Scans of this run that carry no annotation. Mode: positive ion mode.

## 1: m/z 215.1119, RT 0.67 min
LOW (up to 10%): 173.084 85.931 156.905 171.039 157.007 172.930 164.066 128.032 185.054 197.922 156.043 102.941 140.904 196.944 202.919 160.987 152.931 179.082 176.874 194.891 203.920 | HIGH (over 40%): 215.111

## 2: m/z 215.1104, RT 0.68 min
LOW (up to 10%): 173.087 174.085 133.901 197.920 149.949 209.932 194.891 173.028 179.087 172.934 156.043 176.958 191.013 134.909 166.988 174.979 157.067 204.952 172.964 96.896 192.944 | HIGH (over 40%): 215.112

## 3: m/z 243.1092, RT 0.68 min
LOW (up to 10%): 186.080 124.095 193.041 142.035 141.005 135.883 182.060 92.939 186.906 200.951 228.191 84.925 | MID (10 to 40%): 215.111 139.051 | HIGH (over 40%): 243.106

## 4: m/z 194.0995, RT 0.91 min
LOW (up to 10%): 179.075 142.958 177.100 112.001 136.991 177.020 120.879 109.928 180.926 148.086 170.947 167.899 167.976 175.945 172.011 175.055 | MID (10 to 40%): 130.978 135.018 176.988 84.928 165.989 | HIGH (over 40%): 194.098

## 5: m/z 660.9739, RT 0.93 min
HIGH (over 40%): 607.251 563.265 458.796 418.846 512.795 518.005 299.908 550.766 205.026 602.415 576.025 616.362 621.783 467.769 512.292 455.981 535.794 359.310 517.396 622.037 603.032 295.971

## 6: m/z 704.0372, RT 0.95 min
LOW (up to 10%): 595.199 494.785 602.023 335.834 390.811 616.792 648.926 455.985 557.582 554.974 643.450 358.845 548.156 582.010 642.492 458.757 607.809 306.811 327.949 605.786 | MID (10 to 40%): 645.014 | HIGH (over 40%): 644.006

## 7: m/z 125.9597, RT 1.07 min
LOW (up to 10%): 105.983 110.943 | MID (10 to 40%): 125.960 | HIGH (over 40%): 84.929

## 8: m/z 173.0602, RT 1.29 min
LOW (up to 10%): 121.996 86.926 90.945 125.959 149.917 156.926 142.915 148.947 87.981 130.975 90.874 140.122 | MID (10 to 40%): 173.056 131.904 156.953 132.886 115.044 167.930 | HIGH (over 40%): 131.978 149.992 84.928

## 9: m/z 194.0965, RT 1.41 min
LOW (up to 10%): 134.915 148.989 188.961 169.956 151.928 142.931 151.005 148.970 176.989 175.089 | MID (10 to 40%): 164.962 130.975 136.901 | HIGH (over 40%): 194.100 135.019

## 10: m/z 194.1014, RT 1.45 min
LOW (up to 10%): 84.929 93.988 136.021 153.905 161.023 115.927 116.905 148.990 | MID (10 to 40%): 135.021 | HIGH (over 40%): 194.099

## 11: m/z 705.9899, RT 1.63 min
LOW (up to 10%): 640.432 618.365 88.045 446.870 645.208 83.031 574.831 582.089 115.009 685.025 86.063 569.309 269.925 682.785 515.035 227.908 | MID (10 to 40%): 645.018 602.027 561.770 643.456 635.401 | HIGH (over 40%): 644.013

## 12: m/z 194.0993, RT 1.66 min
LOW (up to 10%): 176.122 140.035 162.986 81.042 134.919 164.961 133.063 163.949 174.958 159.955 89.026 99.955 154.878 177.092 118.938 82.902 97.038 148.985 | MID (10 to 40%): 135.021 84.931 130.977 | HIGH (over 40%): 194.099

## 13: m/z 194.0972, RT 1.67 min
LOW (up to 10%): 136.915 117.910 121.040 101.911 98.921 176.989 125.963 152.094 156.988 174.856 135.069 155.014 166.099 168.953 184.928 136.019 154.942 174.972 169.954 | MID (10 to 40%): 135.019 130.978 | HIGH (over 40%): 194.099

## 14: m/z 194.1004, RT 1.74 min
LOW (up to 10%): 84.927 136.022 153.928 170.932 170.947 125.960 144.935 160.955 154.052 158.944 176.012 107.931 138.920 164.960 176.988 176.961 | MID (10 to 40%): 135.017 | HIGH (over 40%): 194.097

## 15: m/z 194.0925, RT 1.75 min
MID (10 to 40%): 170.956 177.947 158.947 172.053 84.929 129.969 144.031 139.978 169.947 109.043 164.968 152.929 174.028 163.090 130.985 183.888 134.919 | HIGH (over 40%): 135.021

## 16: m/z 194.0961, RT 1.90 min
LOW (up to 10%): 84.927 191.066 150.969 151.034 162.011 153.063 120.021 133.889 102.919 165.000 130.939 183.889 90.963 129.991 173.998 107.020 141.944 | MID (10 to 40%): 170.951 176.986 148.989 | HIGH (over 40%): 194.099 135.020

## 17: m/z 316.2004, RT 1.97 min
LOW (up to 10%): 118.058 272.868 254.890 267.916 139.051 220.855 | MID (10 to 40%): 102.062 267.939 128.081 116.086 163.092 276.928 166.012 195.953 123.094 173.062 292.808 292.946 217.877 230.873 255.144 | HIGH (over 40%): 316.198

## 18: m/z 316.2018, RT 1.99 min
LOW (up to 10%): 145.084 212.078 295.907 311.994 138.923 276.817 | MID (10 to 40%): 102.063 187.091 223.952 167.082 273.896 124.952 241.067 260.846 112.964 128.080 254.868 262.950 237.109 314.195 | HIGH (over 40%): 316.199 123.089

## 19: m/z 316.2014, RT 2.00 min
LOW (up to 10%): 272.887 178.861 284.109 81.995 138.900 218.938 226.946 144.901 204.903 196.927 114.994 272.089 116.904 183.080 209.011 296.854 298.897 123.088 | MID (10 to 40%): 102.063 271.911 293.975 | HIGH (over 40%): 316.200

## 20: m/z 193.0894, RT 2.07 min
MID (10 to 40%): 131.965 134.047 130.977 168.970 128.939 | HIGH (over 40%): 135.019 170.958 108.958 143.977 152.928 176.007 151.941 122.945 164.049 152.000

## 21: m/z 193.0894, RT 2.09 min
MID (10 to 40%): 145.899 117.010 109.923 146.084 169.953 136.991 84.926 171.028 159.092 131.978 87.914 130.977 148.052 152.923 166.963 149.062 122.042 133.043 133.935 164.050 | HIGH (over 40%): 193.092 135.021

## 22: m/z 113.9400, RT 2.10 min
LOW (up to 10%): 90.974 | MID (10 to 40%): 90.916 | HIGH (over 40%): 113.938

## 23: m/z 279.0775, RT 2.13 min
LOW (up to 10%): 235.955 175.914 213.089 230.920 191.983 217.895 109.020 152.973 100.958 187.012 216.917 196.085 212.923 222.908 92.020 195.922 132.960 | MID (10 to 40%): 155.990 204.024 186.014 | HIGH (over 40%): 279.080 124.061

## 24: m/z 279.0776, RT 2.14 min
LOW (up to 10%): 213.095 108.016 92.018 95.030 125.059 109.023 156.995 187.019 214.098 237.026 91.024 123.051 93.026 198.931 138.938 221.926 228.917 | MID (10 to 40%): 124.061 204.026 186.013 155.988 | HIGH (over 40%): 279.078

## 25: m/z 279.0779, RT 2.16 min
LOW (up to 10%): 108.016 92.020 213.096 122.045 187.016 205.029 125.064 156.991 206.021 214.098 157.988 109.020 107.033 | MID (10 to 40%): 124.061 186.014 204.026 155.989 | HIGH (over 40%): 279.079

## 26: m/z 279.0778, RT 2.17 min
LOW (up to 10%): 108.016 213.095 92.020 122.046 205.026 187.014 206.021 156.994 125.064 188.010 214.097 157.986 | MID (10 to 40%): 124.061 155.989 204.026 186.014 | HIGH (over 40%): 279.078

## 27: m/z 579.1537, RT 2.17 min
LOW (up to 10%): 317.025 172.972 566.763 473.345 392.909 469.864 168.915 447.908 300.986 562.970 313.201 413.788 314.339 506.396 234.869 405.865 409.003 483.011 169.032 | MID (10 to 40%): 302.065 303.058 | HIGH (over 40%): 301.061

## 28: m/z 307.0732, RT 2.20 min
LOW (up to 10%): 100.907 212.085 254.955 121.023 265.019 305.124 196.061 217.071 232.873 283.908 111.055 124.967 259.047 123.020 | MID (10 to 40%): 124.061 186.013 148.028 241.088 200.963 120.016 240.902 | HIGH (over 40%): 307.073

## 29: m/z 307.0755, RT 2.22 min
LOW (up to 10%): 99.018 123.051 202.883 183.989 124.063 243.009 254.976 291.142 | MID (10 to 40%): 139.092 305.128 298.975 111.054 213.091 228.964 122.049 180.995 186.015 260.957 231.911 281.012 289.935 | HIGH (over 40%): 307.077

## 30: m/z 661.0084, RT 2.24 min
HIGH (over 40%): 547.308 512.853 570.181 296.200 640.999 432.721 517.884 576.939 622.077 379.864 452.280 438.173 543.001 320.876 352.937 416.825 539.999 585.446 598.794 622.475 460.872 474.439

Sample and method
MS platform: maXis
This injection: run type: blank
Study: 20200205 FecalKit LCMS Evaluation
Keywords: fecal, swabs
